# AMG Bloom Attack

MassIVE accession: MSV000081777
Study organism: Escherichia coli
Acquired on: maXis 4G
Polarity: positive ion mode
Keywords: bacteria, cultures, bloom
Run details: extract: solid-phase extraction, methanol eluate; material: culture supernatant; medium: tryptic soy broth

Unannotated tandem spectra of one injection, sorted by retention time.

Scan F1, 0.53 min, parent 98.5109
87.004:100 96.008:89 88.022:15 77.998:8 93.080:7 95.001:6 95.010:6 84.003:6 92.884:5 86.004:5 93.008:5

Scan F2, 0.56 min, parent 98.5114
96.007:100 87.005:69 95.031:14 78.001:12 89.002:10 87.122:7

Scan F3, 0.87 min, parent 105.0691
105.069:100 104.036:14 105.041:6

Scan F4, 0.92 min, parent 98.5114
96.008:100 87.003:46 86.988:14 77.998:12

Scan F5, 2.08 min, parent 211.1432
211.146:100 84.959:12 114.092:9 183.150:9 154.071:7 169.162:6 86.102:5 143.997:5 139.132:5 194.094:5 184.147:4 185.111:4 155.160:3 165.141:3 190.967:3 98.059:3 153.066:3 167.153:3

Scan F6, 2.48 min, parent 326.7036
244.127:100 86.093:35 185.169:31 174.046:19 325.089:19 147.067:17 311.188:17 199.107:17 267.826:15 303.065:12 304.981:12 272.029:12 301.035:12 310.213:12 179.103:12 128.999:11 227.097:11 305.032:11

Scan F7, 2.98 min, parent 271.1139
271.112:100 211.144:24 225.110:15 143.062:14 199.142:14 191.038:11 211.119:10 220.052:10 110.971:10 211.089:9 156.990:8 218.883:8 266.911:8 253.113:8 225.058:8 226.104:8 208.029:7 217.048:6

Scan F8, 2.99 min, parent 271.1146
271.114:100 211.142:27 137.071:12 171.949:12 261.999:12 132.046:11 253.121:9 212.088:9 248.131:8 164.092:8 244.057:8 219.064:7 183.999:7 95.083:7 230.052:7 251.200:6 199.038:6

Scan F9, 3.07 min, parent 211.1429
211.141:100 86.094:20 154.066:10 87.103:6 170.915:5 136.077:5 198.019:5 130.933:5 209.127:4 127.082:4 97.986:4 160.051:4 161.064:4 131.930:4 158.986:4 169.082:4 98.059:3 155.988:3

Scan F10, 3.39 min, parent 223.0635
223.061:100 207.029:44 209.015:43 169.037:35 88.939:16 162.970:16 213.865:14 196.972:13 215.983:12 210.010:12 141.963:11 195.013:11 159.969:10 208.031:9 122.057:9 199.990:8

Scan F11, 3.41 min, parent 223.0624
209.012:100 223.066:86 198.959:66 159.968:45 157.971:43 207.030:30 113.963:29 175.956:29 191.004:29 75.028:28 141.961:23 196.987:22 128.962:21 168.993:21 211.011:21 131.000:20 152.969:18 155.017:18

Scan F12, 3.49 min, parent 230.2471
230.250:100 181.094:18 135.112:10 86.094:10 212.237:10 132.103:8 151.137:8 181.954:7 188.928:7 193.132:7 125.064:7

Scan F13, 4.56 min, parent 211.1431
211.141:100 98.060:11 183.143:10 137.073:8 114.086:7 126.085:7 151.086:6 140.140:5 150.931:5 167.156:5 86.095:5 193.917:5

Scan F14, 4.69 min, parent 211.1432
211.147:100 86.093:16 138.130:11 164.104:8 154.080:5 192.100:5 198.976:4 143.995:3 130.932:3 165.117:3 94.069:2 155.157:2

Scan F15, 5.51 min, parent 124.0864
124.088:100 117.957:11 106.077:7 113.965:5

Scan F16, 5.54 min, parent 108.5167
97.008:100 106.014:76 87.003:73 96.007:34 88.005:32 97.029:21 98.009:21 107.015:18 99.001:14 88.024:12 105.015:11 88.092:9 89.002:9 77.934:6

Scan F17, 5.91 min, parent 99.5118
97.010:100 88.003:92 98.007:49 88.998:12

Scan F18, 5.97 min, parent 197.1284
197.131:100 133.978:13 183.061:10 172.978:10 178.099:9 171.969:8 99.061:7 143.970:7 113.936:7 170.128:6 137.052:6 149.014:6 121.956:5 137.074:5 174.895:5 80.948:5 169.122:5 141.116:4

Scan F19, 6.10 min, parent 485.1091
301.071:100 268.866:77 168.991:71 384.944:71 452.186:71 359.932:69 437.480:69 161.078:66 209.015:66 226.053:66 298.069:66 373.925:66 285.019:60 272.985:57 368.695:57 383.769:57 409.017:54 182.965:51

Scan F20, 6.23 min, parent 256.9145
115.964:100 251.909:53 233.901:52 133.976:45 234.892:35 83.052:34 88.068:31 215.757:31 228.894:30 238.996:29 249.857:27 116.105:25 246.899:25 194.912:24 214.035:24 127.086:22 135.120:22 221.872:22

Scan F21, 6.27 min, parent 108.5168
106.016:100 88.004:40 96.010:37 97.010:35 98.013:19 85.008:19 97.025:18 89.002:17 83.995:13

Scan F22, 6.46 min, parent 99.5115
97.009:100 88.003:29 98.005:11 88.995:9

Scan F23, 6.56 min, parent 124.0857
124.084:100 107.058:6 116.970:6 106.072:5 92.949:3

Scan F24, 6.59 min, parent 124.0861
124.084:100 83.060:11 92.950:10 115.961:9 106.073:8 101.945:8 116.968:5

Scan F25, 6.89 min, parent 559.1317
559.131:100 373.093:7 225.050:6 357.072:5 372.106:5 371.100:4 285.001:4 428.773:3 303.022:3 364.988:3 225.978:3 209.971:3 227.037:3 276.994:3 80.946:3 240.932:3 298.080:3 299.127:3

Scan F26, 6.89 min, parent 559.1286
559.130:100 373.101:5 374.097:4 355.064:3 299.063:3 473.139:3 224.061:2 82.946:2 169.061:2 211.018:2 101.099:2 223.064:2 357.060:2 215.971:2 225.040:2 238.919:2 375.101:2 268.995:2

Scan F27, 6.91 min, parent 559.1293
559.131:100 164.985:7 512.656:7 287.013:7 299.075:7 358.060:6 167.099:6 357.038:6 366.728:6 355.718:5 356.062:5 86.095:4 240.964:4 374.092:4 495.798:4 373.102:4 516.965:4 269.977:4

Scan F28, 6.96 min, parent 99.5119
97.009:100 88.005:33 79.002:12 88.998:11 96.007:10 90.947:8 98.008:8

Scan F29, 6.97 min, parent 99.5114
97.009:100 88.003:42 98.007:20 79.001:11

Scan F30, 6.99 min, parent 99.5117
97.008:100 98.007:17 88.006:14 97.029:12 88.017:12 97.108:7 89.954:7
